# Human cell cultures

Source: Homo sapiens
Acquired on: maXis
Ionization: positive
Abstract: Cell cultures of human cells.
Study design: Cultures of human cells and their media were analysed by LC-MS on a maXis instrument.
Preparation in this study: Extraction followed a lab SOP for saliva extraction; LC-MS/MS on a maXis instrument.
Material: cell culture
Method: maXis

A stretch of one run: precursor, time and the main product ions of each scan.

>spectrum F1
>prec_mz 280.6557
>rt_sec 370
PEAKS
- 149.030 ... 1000
- 221.148 ... 432
- 263.963 ... 432
- 231.943 ... 391
- 243.887 ... 365
- 163.085 ... 333

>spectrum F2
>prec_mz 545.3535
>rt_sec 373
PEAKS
- 485.278 ... 1000
- 414.895 ... 840
- 301.016 ... 757
- 104.110 ... 748
- 487.276 ... 673
- 486.280 ... 664
- 283.261 ... 630
- 393.008 ... 597
- 115.969 ... 589
- 247.240 ... 580
- 347.023 ... 546
- 432.764 ... 496
- 188.997 ... 378
- 430.033 ... 328
- 488.980 ... 294
- 184.154 ... 202
- 128.070 ... 177

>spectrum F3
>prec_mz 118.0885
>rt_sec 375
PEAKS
- 118.089 ... 1000
- 98.964 ... 235

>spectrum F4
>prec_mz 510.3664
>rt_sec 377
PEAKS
- 184.076 ... 1000
- 456.028 ... 371
- 327.293 ... 301
- 185.076 ... 274
- 443.243 ... 261
- 439.692 ... 258
- 467.510 ... 249
- 507.106 ... 249
- 494.024 ... 234
- 507.497 ... 225
- 104.107 ... 219
- 422.654 ... 219
- 499.931 ... 219
- 235.058 ... 216
- 433.272 ... 195
- 394.345 ... 192
- 197.059 ... 189
- 355.931 ... 185

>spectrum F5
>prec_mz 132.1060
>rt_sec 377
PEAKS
- 86.098 ... 1000
- 132.107 ... 455
- 111.020 ... 446
- 113.965 ... 354
- 87.097 ... 244
- 97.951 ... 44

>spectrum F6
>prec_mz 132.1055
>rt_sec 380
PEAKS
- 132.102 ... 1000
- 86.099 ... 761
- 113.968 ... 542
- 112.969 ... 488
- 115.965 ... 304

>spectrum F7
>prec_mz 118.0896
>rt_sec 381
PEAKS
- 118.088 ... 1000
- 118.001 ... 65
- 118.243 ... 20

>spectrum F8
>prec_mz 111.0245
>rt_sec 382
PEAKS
- 88.006 ... 1000
- 98.009 ... 976
- 97.013 ... 929
- 108.901 ... 369
- 106.887 ... 322

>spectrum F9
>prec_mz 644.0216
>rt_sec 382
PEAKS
- 644.022 ... 1000
- 486.263 ... 423
- 430.292 ... 410
- 222.058 ... 368
- 475.953 ... 356
- 102.092 ... 314
- 473.278 ... 297
- 540.669 ... 243
- 273.939 ... 234
- 581.602 ... 234
- 516.928 ... 218
- 625.093 ... 159
- 197.999 ... 155
- 490.241 ... 134
- 434.411 ... 75
- 325.862 ... 46

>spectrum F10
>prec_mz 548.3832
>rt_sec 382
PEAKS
- 184.070 ... 1000
- 104.110 ... 464
- 250.009 ... 173
- 348.995 ... 155
- 239.806 ... 144
- 254.873 ... 130
- 503.063 ... 122
- 115.965 ... 111
- 185.086 ... 104
- 125.004 ... 100
- 543.964 ... 94
- 500.355 ... 91
- 346.013 ... 83
- 478.392 ... 82
- 389.751 ... 78
- 471.290 ... 75
- 530.368 ... 61
- 408.731 ... 59

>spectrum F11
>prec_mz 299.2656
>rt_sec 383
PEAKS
- 263.230 ... 1000
- 215.890 ... 727
- 253.245 ... 678
- 233.226 ... 636
- 283.269 ... 580
- 281.247 ... 559
- 275.907 ... 553
- 235.245 ... 531
- 193.872 ... 518
- 155.107 ... 504
- 111.117 ... 476
- 229.091 ... 448
- 137.129 ... 441
- 297.238 ... 427
- 83.085 ... 420
- 263.157 ... 412
- 234.877 ... 399
- 256.118 ... 378

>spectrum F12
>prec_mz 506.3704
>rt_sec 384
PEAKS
- 184.074 ... 1000
- 104.108 ... 856
- 460.198 ... 346
- 504.308 ... 326
- 384.773 ... 306
- 145.052 ... 245
- 240.103 ... 239
- 447.768 ... 231
- 448.696 ... 222
- 461.269 ... 219
- 485.711 ... 213
- 177.112 ... 211
- 181.026 ... 205
- 210.991 ... 190
- 444.251 ... 164
- 503.281 ... 147
- 503.744 ... 147
- 412.270 ... 124

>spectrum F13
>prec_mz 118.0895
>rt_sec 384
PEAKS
- 118.087 ... 1000
- 115.971 ... 181
- 114.956 ... 110

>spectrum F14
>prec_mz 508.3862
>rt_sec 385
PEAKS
- 508.380 ... 1000
- 184.074 ... 447
- 104.110 ... 393
- 506.362 ... 350
- 124.996 ... 108
- 442.003 ... 56
- 113.133 ... 46
- 193.120 ... 45
- 202.101 ... 40
- 405.658 ... 38
- 492.306 ... 38
- 374.169 ... 37
- 426.843 ... 37
- 144.078 ... 32
- 422.013 ... 32
- 467.191 ... 32
- 377.172 ... 31
- 286.017 ... 30

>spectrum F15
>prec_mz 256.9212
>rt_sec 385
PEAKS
- 233.898 ... 1000
- 215.890 ... 556
- 115.967 ... 394
- 196.103 ... 346
- 192.870 ... 327
- 251.904 ... 305
- 235.894 ... 263
- 233.940 ... 229
- 228.886 ... 184
- 215.919 ... 168
- 238.885 ... 159
- 205.916 ... 149
- 251.965 ... 121
- 99.076 ... 60

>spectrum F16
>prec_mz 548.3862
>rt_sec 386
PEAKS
- 184.079 ... 1000
- 527.990 ... 649
- 402.977 ... 634
- 226.883 ... 452
- 538.015 ... 394
- 526.497 ... 389
- 510.908 ... 351
- 445.140 ... 346
- 297.887 ... 341
- 536.994 ... 327
- 285.099 ... 274
- 236.851 ... 269
- 545.330 ... 269
- 504.818 ... 255
- 404.244 ... 250
- 115.965 ... 245
- 496.189 ... 245
- 232.891 ... 231

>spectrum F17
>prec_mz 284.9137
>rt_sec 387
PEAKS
- 261.897 ... 1000
- 209.110 ... 284
- 279.898 ... 272
- 272.997 ... 270
- 173.033 ... 255
- 249.910 ... 252
- 95.085 ... 235
- 221.960 ... 235
- 220.904 ... 212
- 243.138 ... 209
- 194.870 ... 200
- 280.905 ... 197
- 262.896 ... 191
- 245.880 ... 174
- 227.878 ... 154
- 235.915 ... 142
- 238.883 ... 133
- 234.775 ... 93

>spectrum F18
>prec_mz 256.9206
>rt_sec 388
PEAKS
- 251.906 ... 1000
- 109.101 ... 399
- 235.894 ... 389
- 233.897 ... 356
- 149.140 ... 320
- 243.902 ... 274
- 233.941 ... 229
- 255.119 ... 219
- 228.895 ... 216
- 235.873 ... 209
- 234.893 ... 193
- 174.877 ... 190
- 252.906 ... 190
- 234.169 ... 147
- 84.959 ... 114
- 109.127 ... 36

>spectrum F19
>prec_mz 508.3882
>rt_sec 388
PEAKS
- 104.111 ... 1000
- 184.073 ... 455
- 100.048 ... 362
- 392.239 ... 311
- 489.213 ... 256
- 506.365 ... 256
- 191.001 ... 243
- 280.004 ... 231
- 357.210 ... 215
- 252.976 ... 208
- 208.970 ... 205
- 132.104 ... 176
- 506.303 ... 167
- 502.679 ... 151
- 402.750 ... 144
- 185.992 ... 106

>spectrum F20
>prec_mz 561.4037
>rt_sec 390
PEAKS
- 561.401 ... 1000
- 153.052 ... 169
- 235.976 ... 142
- 444.400 ... 140
- 477.350 ... 138
- 429.201 ... 136
- 515.360 ... 123
- 539.794 ... 117
- 329.145 ... 113
- 516.042 ... 113
- 424.234 ... 100
- 543.689 ... 96
- 366.706 ... 71
- 396.252 ... 71
- 502.121 ... 71
- 421.823 ... 67
- 476.290 ... 56
- 358.767 ... 25

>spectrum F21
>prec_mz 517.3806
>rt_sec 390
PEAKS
- 517.376 ... 1000
- 282.953 ... 213
- 502.207 ... 155
- 485.284 ... 143
- 221.086 ... 131
- 351.041 ... 120
- 457.047 ... 119
- 418.757 ... 115
- 476.723 ... 107
- 398.963 ... 102
- 291.866 ... 83
- 298.164 ... 65

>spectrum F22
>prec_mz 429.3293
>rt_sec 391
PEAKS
- 86.100 ... 1000
- 347.130 ... 869
- 290.254 ... 721
- 408.743 ... 615
- 271.001 ... 582
- 123.120 ... 541
- 285.054 ... 533
- 284.922 ... 492
- 232.029 ... 475
- 319.941 ... 443
- 381.742 ... 328
- 352.715 ... 303
- 231.028 ... 172
- 283.231 ... 90

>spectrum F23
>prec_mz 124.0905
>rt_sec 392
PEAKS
- 124.088 ... 1000
- 123.090 ... 198

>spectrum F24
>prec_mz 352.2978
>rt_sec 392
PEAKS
- 184.073 ... 1000
- 264.264 ... 815
- 343.290 ... 438
- 160.043 ... 377
- 349.839 ... 335
- 145.045 ... 277
- 166.062 ... 269
- 184.204 ... 235
- 239.240 ... 219
- 244.977 ... 150
- 311.198 ... 127
- 331.294 ... 104
- 314.869 ... 96
- 349.308 ... 85
- 335.738 ... 69

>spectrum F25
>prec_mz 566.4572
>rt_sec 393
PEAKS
- 566.455 ... 1000
- 472.255 ... 290
- 184.074 ... 261
- 416.485 ... 224
- 370.754 ... 214
- 564.432 ... 209
- 104.113 ... 183
- 342.969 ... 163
- 524.680 ... 163
- 525.204 ... 150
- 544.624 ... 148
- 112.020 ... 144
- 158.989 ... 135
- 434.679 ... 135
- 337.228 ... 133
- 527.787 ... 129
- 150.028 ... 126
- 283.970 ... 118

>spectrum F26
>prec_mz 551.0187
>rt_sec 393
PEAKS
- 527.982 ... 1000
- 536.991 ... 556
- 251.139 ... 375
- 549.370 ... 364
- 286.942 ... 334
- 485.664 ... 324
- 528.496 ... 313
- 175.039 ... 302
- 371.104 ... 294
- 548.340 ... 284
- 133.977 ... 273
- 477.500 ... 273
- 543.747 ... 255
- 507.673 ... 247
- 503.451 ... 244
- 537.528 ... 233
- 281.836 ... 218
- 548.377 ... 215

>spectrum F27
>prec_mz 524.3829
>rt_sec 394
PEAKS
- 184.075 ... 1000
- 522.351 ... 101
- 463.043 ... 56
- 421.290 ... 56
- 104.108 ... 52
- 522.716 ... 52
- 477.466 ... 42
- 507.383 ... 42
- 202.871 ... 41
- 402.805 ... 41
- 237.107 ... 39
- 473.885 ... 39
- 237.122 ... 38
- 310.788 ... 38
- 424.333 ... 37
- 506.355 ... 37
- 223.066 ... 32
- 503.025 ... 32

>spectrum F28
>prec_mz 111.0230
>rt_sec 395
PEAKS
- 97.010 ... 1000
- 88.004 ... 780
- 109.020 ... 732
- 106.023 ... 532
- 98.009 ... 472
- 100.015 ... 468
- 90.008 ... 400
- 100.034 ... 364
- 101.016 ... 340

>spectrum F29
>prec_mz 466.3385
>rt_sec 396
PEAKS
- 466.336 ... 1000
- 294.318 ... 334
- 312.331 ... 166
- 436.193 ... 123
- 307.018 ... 108
- 376.761 ... 105
- 379.707 ... 104
- 443.809 ... 104
- 414.737 ... 102
- 450.348 ... 99
- 398.063 ... 98
- 235.098 ... 97
- 425.315 ... 93
- 415.178 ... 88
- 402.706 ... 83
- 464.803 ... 79
- 176.089 ... 77
- 348.183 ... 77

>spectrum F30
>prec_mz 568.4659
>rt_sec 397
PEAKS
- 568.466 ... 1000
- 566.450 ... 616
- 368.355 ... 500
- 311.292 ... 394
- 104.108 ... 205
- 485.881 ... 127
- 339.099 ... 122
- 200.100 ... 117
- 101.024 ... 114
- 342.214 ... 110
- 462.988 ... 105
- 368.760 ... 102
- 523.255 ... 88
- 527.998 ... 88
- 306.783 ... 85
- 472.090 ... 82
- 267.116 ... 80
- 524.762 ... 76

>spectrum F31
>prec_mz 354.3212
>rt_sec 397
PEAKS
- 184.074 ... 1000
- 264.271 ... 475
- 196.107 ... 446
- 99.067 ... 388
- 146.067 ... 364
- 197.017 ... 343
- 236.243 ... 343
- 184.821 ... 331
- 245.959 ... 331
- 310.132 ... 326
- 337.906 ... 306
- 213.168 ... 302
- 314.874 ... 289
- 229.007 ... 269
- 153.874 ... 260
- 262.983 ... 260
- 313.297 ... 248
- 270.745 ... 219

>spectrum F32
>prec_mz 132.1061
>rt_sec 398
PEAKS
- 132.103 ... 1000
- 86.098 ... 469
- 91.014 ... 120
- 111.020 ... 118
- 98.960 ... 107

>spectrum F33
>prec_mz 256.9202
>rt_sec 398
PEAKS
- 233.897 ... 1000
- 251.911 ... 853
- 192.920 ... 354
- 223.896 ... 308
- 231.025 ... 243
- 192.864 ... 229
- 116.975 ... 220
- 215.895 ... 210
- 193.880 ... 128
- 193.970 ... 66
- 246.909 ... 59

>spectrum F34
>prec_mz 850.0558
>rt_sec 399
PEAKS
- 808.002 ... 1000
- 184.071 ... 583
- 835.275 ... 330
- 758.486 ... 269
- 808.993 ... 261
- 563.961 ... 252
- 850.052 ... 244
- 806.427 ... 240
- 397.202 ... 210
- 675.997 ... 193
- 456.196 ... 189
- 120.085 ... 187
- 297.179 ... 185
- 272.152 ... 183
- 285.814 ... 165
- 487.324 ... 165
- 216.948 ... 163
- 237.125 ... 163

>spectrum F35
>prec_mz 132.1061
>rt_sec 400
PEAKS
- 132.104 ... 1000
- 86.098 ... 239
- 111.022 ... 219
- 120.028 ... 61
- 114.958 ... 42
- 112.968 ... 35

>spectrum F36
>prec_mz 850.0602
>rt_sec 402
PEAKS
- 807.996 ... 1000
- 675.965 ... 296
- 184.075 ... 294
- 808.992 ... 274
- 850.061 ... 235
- 843.089 ... 227
- 835.179 ... 205
- 546.361 ... 166
- 816.456 ... 150
- 377.910 ... 149
- 155.981 ... 146
- 228.170 ... 139
- 583.974 ... 138
- 268.128 ... 136
- 130.077 ... 131
- 225.114 ... 131
- 245.930 ... 128
- 443.774 ... 128

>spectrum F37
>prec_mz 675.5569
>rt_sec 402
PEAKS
- 184.074 ... 1000
- 186.071 ... 149
- 185.080 ... 116
- 353.932 ... 115
- 143.006 ... 113
- 300.140 ... 112
- 580.030 ... 106
- 254.003 ... 102
- 285.004 ... 102
- 262.070 ... 101
- 315.064 ... 100
- 104.108 ... 98
- 365.093 ... 91
- 295.120 ... 89
- 672.422 ... 86
- 307.153 ... 76
- 596.569 ... 76
- 642.898 ... 75

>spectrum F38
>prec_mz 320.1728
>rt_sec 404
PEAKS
- 258.019 ... 1000
- 274.983 ... 765
- 240.098 ... 707
- 314.028 ... 672
- 181.022 ... 621
- 231.941 ... 519
- 309.159 ... 478
- 256.020 ... 430
- 280.006 ... 382
- 296.122 ... 382
- 184.070 ... 362
- 223.995 ... 362
- 272.965 ... 341
- 272.996 ... 331
- 99.122 ... 307
- 312.018 ... 297
- 276.005 ... 293
- 251.967 ... 287

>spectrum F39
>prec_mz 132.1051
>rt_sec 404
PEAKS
- 132.106 ... 1000
- 86.099 ... 621
- 111.022 ... 245
- 88.003 ... 228
- 115.960 ... 35
- 100.122 ... 28

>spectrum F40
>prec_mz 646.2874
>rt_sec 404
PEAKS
- 646.281 ... 1000
- 506.372 ... 221
- 643.934 ... 180
- 644.281 ... 177
- 129.110 ... 176
- 198.022 ... 131
- 242.907 ... 130
- 226.013 ... 127
- 599.282 ... 127
- 643.411 ... 127
- 102.090 ... 125
- 525.368 ... 123
- 120.085 ... 118
- 428.766 ... 116
- 631.156 ... 112
- 288.973 ... 107
- 203.887 ... 99
- 524.356 ... 96

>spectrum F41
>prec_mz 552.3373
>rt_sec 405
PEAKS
- 184.073 ... 1000
- 506.365 ... 252
- 550.382 ... 185
- 525.374 ... 175
- 524.374 ... 160
- 300.021 ... 140
- 550.420 ... 137
- 524.267 ... 131
- 254.960 ... 125
- 256.970 ... 111
- 549.368 ... 95
- 272.988 ... 94
- 258.007 ... 94
- 260.010 ... 92
- 165.876 ... 90
- 104.114 ... 86
- 185.075 ... 77
- 261.989 ... 74

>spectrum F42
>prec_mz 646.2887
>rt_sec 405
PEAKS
- 305.979 ... 1000
- 104.109 ... 664
- 506.379 ... 638
- 644.012 ... 448
- 215.144 ... 392
- 288.985 ... 384
- 632.676 ... 371
- 146.980 ... 366
- 206.053 ... 358
- 341.291 ... 349
- 229.975 ... 341
- 350.242 ... 323
- 498.237 ... 315
- 270.003 ... 298
- 315.017 ... 293
- 237.239 ... 289
- 558.640 ... 289
- 184.070 ... 276

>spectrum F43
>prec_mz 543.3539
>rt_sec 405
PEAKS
- 487.286 ... 1000
- 104.110 ... 353
- 543.351 ... 253
- 506.364 ... 179
- 341.298 ... 144
- 325.259 ... 112
- 162.950 ... 110
- 236.052 ... 110
- 240.101 ... 88
- 315.060 ... 87
- 511.786 ... 79
- 523.771 ... 79
- 397.448 ... 71
- 525.216 ... 66
- 216.977 ... 65
- 440.676 ... 61
- 323.228 ... 58
- 506.310 ... 53

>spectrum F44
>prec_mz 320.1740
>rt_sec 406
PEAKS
- 316.026 ... 1000
- 312.010 ... 827
- 241.103 ... 784
- 240.099 ... 665
- 314.030 ... 622
- 256.024 ... 579
- 255.011 ... 573
- 166.943 ... 562
- 226.969 ... 470
- 235.102 ... 432
- 267.274 ... 432
- 309.161 ... 432
- 251.948 ... 422
- 257.998 ... 416
- 233.897 ... 373
- 198.086 ... 351
- 223.998 ... 346
- 285.003 ... 346

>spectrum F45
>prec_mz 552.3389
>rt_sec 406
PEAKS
- 184.074 ... 1000
- 550.389 ... 266
- 314.034 ... 178
- 104.141 ... 154
- 506.367 ... 152
- 322.834 ... 145
- 302.015 ... 132
- 384.931 ... 125
- 507.188 ... 122
- 185.077 ... 111
- 272.993 ... 109
- 104.102 ... 106
- 527.980 ... 105
- 137.060 ... 103
- 222.938 ... 101
- 256.024 ... 99
- 275.051 ... 98
- 115.962 ... 94

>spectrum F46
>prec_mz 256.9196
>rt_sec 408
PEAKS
- 233.898 ... 1000
- 215.889 ... 419
- 217.887 ... 317
- 187.163 ... 301
- 171.142 ... 298
- 228.894 ... 264
- 111.117 ... 239
- 83.088 ... 208
- 227.882 ... 180
- 235.171 ... 177
- 253.908 ... 177
- 115.960 ... 168
- 239.234 ... 168
- 251.907 ... 155
- 206.900 ... 121

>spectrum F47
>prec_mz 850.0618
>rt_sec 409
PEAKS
- 807.993 ... 1000
- 809.014 ... 569
- 675.984 ... 237
- 411.936 ... 226
- 823.215 ... 199
- 832.564 ... 190
- 221.034 ... 172
- 428.188 ... 172
- 220.929 ... 153
- 681.803 ... 149
- 675.944 ... 147
- 655.969 ... 141
- 230.930 ... 139
- 388.146 ... 139
- 184.076 ... 137
- 508.267 ... 135
- 788.476 ... 135
- 206.123 ... 130

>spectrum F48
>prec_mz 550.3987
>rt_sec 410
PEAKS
- 550.391 ... 1000
- 184.073 ... 392
- 269.130 ... 63
- 265.111 ... 54
- 489.393 ... 50
- 169.943 ... 48
- 166.067 ... 45
- 341.175 ... 45
- 184.957 ... 44
- 483.862 ... 44
- 321.928 ... 40
- 434.680 ... 40
- 367.335 ... 38
- 117.094 ... 37
- 228.910 ... 37
- 185.081 ... 36
- 391.310 ... 36
- 325.852 ... 34

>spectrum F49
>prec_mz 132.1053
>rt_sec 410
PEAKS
- 86.099 ... 1000
- 132.104 ... 224
- 111.022 ... 222
- 113.963 ... 167
- 112.022 ... 150
- 126.973 ... 140
- 99.945 ... 29

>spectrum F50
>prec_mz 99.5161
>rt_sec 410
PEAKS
- 99.513 ... 1000
- 90.511 ... 291

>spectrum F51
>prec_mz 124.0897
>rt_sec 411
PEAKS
- 96.068 ... 1000

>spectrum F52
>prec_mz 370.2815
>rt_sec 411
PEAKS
- 370.276 ... 1000
- 277.300 ... 220
- 179.184 ... 209
- 348.985 ... 206
- 257.027 ... 201
- 205.204 ... 198
- 235.099 ... 198
- 368.174 ... 192
- 344.832 ... 189
- 94.057 ... 167
- 295.149 ... 150
- 335.338 ... 150
- 244.238 ... 148
- 349.958 ... 128
- 228.119 ... 123
- 312.155 ... 111
- 207.092 ... 72
- 286.939 ... 53

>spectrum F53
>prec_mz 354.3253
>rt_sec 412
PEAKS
- 97.044 ... 1000
- 115.968 ... 948
- 331.302 ... 917
- 184.077 ... 875
- 126.973 ... 865
- 177.120 ... 865
- 95.022 ... 833
- 117.077 ... 833
- 292.121 ... 823
- 125.001 ... 719
- 264.259 ... 709
- 116.116 ... 677
- 167.060 ... 677
- 295.288 ... 667
- 173.009 ... 563
- 184.052 ... 563
- 349.875 ... 552
- 185.079 ... 531

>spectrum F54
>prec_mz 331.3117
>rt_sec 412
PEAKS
- 273.111 ... 1000
- 139.100 ... 942
- 95.086 ... 636
- 307.173 ... 620
- 240.101 ... 612
- 313.295 ... 612
- 247.890 ... 570
- 269.993 ... 562
- 149.099 ... 496
- 219.877 ... 471
- 275.937 ... 454
- 283.011 ... 422
- 200.874 ... 314
- 278.698 ... 149

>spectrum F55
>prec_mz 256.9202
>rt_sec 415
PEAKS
- 251.910 ... 1000
- 233.907 ... 642
- 167.138 ... 549
- 234.899 ... 543
- 237.224 ... 291
- 115.961 ... 281
- 121.106 ... 265
- 149.134 ... 265
- 117.965 ... 259
- 211.891 ... 256
- 146.080 ... 252
- 133.978 ... 214
- 144.110 ... 208
- 219.202 ... 201
- 238.227 ... 201
- 238.215 ... 192
- 228.109 ... 179
- 215.891 ... 156

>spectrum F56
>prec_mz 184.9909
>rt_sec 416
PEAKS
- 179.981 ... 1000
- 140.996 ... 576
- 114.960 ... 414
- 116.973 ... 260
- 99.980 ... 232
- 167.964 ... 221
- 161.971 ... 203
- 143.958 ... 172
- 148.961 ... 167
- 142.990 ... 151
- 147.946 ... 151
- 184.992 ... 133
- 132.962 ... 78

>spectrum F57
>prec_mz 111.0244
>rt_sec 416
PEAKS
- 111.023 ... 1000
- 98.011 ... 984
- 109.019 ... 715
- 99.016 ... 708
- 106.011 ... 179

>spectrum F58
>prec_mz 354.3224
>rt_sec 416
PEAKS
- 184.074 ... 1000
- 331.297 ... 959
- 352.235 ... 769
- 331.158 ... 511
- 97.103 ... 425
- 261.030 ... 399
- 125.027 ... 396
- 264.259 ... 388
- 335.828 ... 384
- 185.017 ... 354
- 205.014 ... 351
- 174.061 ... 325
- 125.957 ... 321
- 139.079 ... 321
- 189.005 ... 276
- 97.053 ... 269
- 330.167 ... 265
- 86.100 ... 261

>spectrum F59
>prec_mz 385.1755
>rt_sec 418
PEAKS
- 189.015 ... 1000
- 215.021 ... 882
- 247.055 ... 844
- 167.036 ... 830
- 237.041 ... 782
- 251.055 ... 701
- 204.983 ... 678
- 212.030 ... 635
- 161.098 ... 621
- 156.984 ... 597
- 329.118 ... 588
- 370.088 ... 588
- 243.052 ... 574
- 218.995 ... 555
- 275.057 ... 550
- 167.003 ... 545
- 183.033 ... 545
- 102.988 ... 483

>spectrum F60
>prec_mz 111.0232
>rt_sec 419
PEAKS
- 100.014 ... 1000
- 79.002 ... 382

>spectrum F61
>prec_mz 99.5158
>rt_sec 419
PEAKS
- 99.514 ... 1000
- 86.950 ... 777
- 98.007 ... 619

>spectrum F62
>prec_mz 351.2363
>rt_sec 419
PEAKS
- 351.235 ... 1000
- 184.074 ... 620
- 217.034 ... 268
- 349.124 ... 218
- 231.062 ... 207
- 343.275 ... 193
- 321.877 ... 176
- 149.028 ... 169
- 306.076 ... 169
- 268.995 ... 165
- 257.265 ... 160
- 331.303 ... 158
- 291.222 ... 152
- 264.268 ... 147
- 189.160 ... 141
- 311.140 ... 134
- 293.198 ... 125
- 349.198 ... 103

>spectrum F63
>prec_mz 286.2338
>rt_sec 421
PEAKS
- 255.208 ... 1000
- 286.230 ... 910
- 256.218 ... 447
- 185.134 ... 416
- 202.175 ... 336
- 186.138 ... 283
- 175.146 ... 225
- 271.203 ... 207
- 107.088 ... 201
- 253.199 ... 199
- 134.109 ... 195
- 78.045 ... 191
- 148.116 ... 187
- 161.135 ... 182
- 169.095 ... 180
- 177.171 ... 180
- 105.071 ... 178
- 167.088 ... 172

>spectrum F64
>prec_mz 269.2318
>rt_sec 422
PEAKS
- 269.228 ... 1000
- 95.085 ... 195
- 93.077 ... 136
- 199.149 ... 132
- 185.130 ... 127
- 137.130 ... 122
- 105.068 ... 111
- 144.093 ... 111
- 213.169 ... 111
- 121.108 ... 109
- 119.085 ... 108
- 182.112 ... 98
- 214.168 ... 98
- 107.086 ... 97
- 182.912 ... 97
- 135.117 ... 92
- 177.167 ... 90
- 159.117 ... 89

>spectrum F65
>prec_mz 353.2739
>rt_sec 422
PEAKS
- 264.268 ... 1000
- 184.076 ... 516
- 251.124 ... 321
- 185.083 ... 281
- 344.281 ... 259
- 256.262 ... 237
- 331.309 ... 225
- 132.998 ... 210
- 113.082 ... 175
- 349.842 ... 168
- 330.831 ... 163
- 329.827 ... 126
- 313.293 ... 67
- 329.855 ... 49
- 168.974 ... 47

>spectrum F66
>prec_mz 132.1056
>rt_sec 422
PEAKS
- 132.103 ... 1000
- 86.096 ... 411
- 87.101 ... 130
- 111.022 ... 128
- 114.957 ... 93
- 87.031 ... 54

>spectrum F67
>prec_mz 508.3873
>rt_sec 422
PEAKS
- 104.111 ... 1000
- 181.023 ... 454
- 415.876 ... 414
- 86.099 ... 394
- 91.057 ... 382
- 184.069 ... 367
- 216.961 ... 339
- 182.041 ... 335
- 125.005 ... 331
- 506.162 ... 319
- 481.756 ... 279
- 171.136 ... 275
- 327.914 ... 275
- 233.084 ... 263
- 203.056 ... 199
- 348.719 ... 191
- 361.279 ... 191
- 372.977 ... 191

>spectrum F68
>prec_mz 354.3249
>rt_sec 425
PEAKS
- 184.067 ... 1000
- 264.269 ... 728
- 331.304 ... 621
- 254.286 ... 417
- 273.138 ... 413
- 174.987 ... 383
- 332.302 ... 357
- 283.204 ... 353
- 265.268 ... 298
- 145.103 ... 285
- 333.828 ... 285
- 352.266 ... 281
- 257.076 ... 268
- 313.292 ... 251
- 337.275 ... 221
- 335.169 ... 217
- 241.063 ... 213
- 334.873 ... 213

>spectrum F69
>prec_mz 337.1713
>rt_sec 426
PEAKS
- 337.169 ... 1000
- 189.012 ... 235
- 184.078 ... 231
- 184.989 ... 180
- 181.053 ... 169
- 209.067 ... 159
- 335.244 ... 156
- 165.024 ... 154
- 259.854 ... 152
- 97.099 ... 150
- 295.099 ... 148
- 207.044 ... 144
- 197.047 ... 135
- 211.059 ... 133
- 179.011 ... 129
- 239.060 ... 127
- 301.835 ... 127
- 186.992 ... 125

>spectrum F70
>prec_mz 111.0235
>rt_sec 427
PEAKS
- 106.012 ... 1000
- 97.953 ... 386

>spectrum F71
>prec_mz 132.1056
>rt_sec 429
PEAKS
- 86.094 ... 1000
- 111.026 ... 595
- 121.028 ... 462
- 114.956 ... 443
- 115.962 ... 295

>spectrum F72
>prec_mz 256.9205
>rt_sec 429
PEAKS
- 233.899 ... 1000
- 251.910 ... 438
- 215.877 ... 409
- 157.120 ... 310
- 233.949 ... 219
- 112.085 ... 213
- 253.902 ... 193
- 217.887 ... 190
- 135.114 ... 159
- 234.896 ... 151
- 142.988 ... 142
- 235.898 ... 99

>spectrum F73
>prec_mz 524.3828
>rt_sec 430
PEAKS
- 184.077 ... 1000
- 104.110 ... 370
- 522.355 ... 187
- 183.027 ... 182
- 516.839 ... 161
- 463.961 ... 135
- 175.031 ... 131
- 428.780 ... 123
- 124.999 ... 111
- 258.120 ... 101
- 321.796 ... 96
- 192.025 ... 90
- 349.847 ... 90
- 504.680 ... 90
- 242.937 ... 87
- 235.925 ... 86
- 481.974 ... 80
- 369.676 ... 75

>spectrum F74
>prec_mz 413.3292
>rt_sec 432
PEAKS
- 240.024 ... 1000
- 184.078 ... 976
- 389.818 ... 879
- 316.184 ... 855
- 273.046 ... 843
- 214.104 ... 795
- 271.010 ... 795
- 344.011 ... 759
- 411.106 ... 747
- 413.330 ... 723
- 348.964 ... 626
- 162.935 ... 506
- 390.207 ... 470
- 262.248 ... 422
- 397.860 ... 277
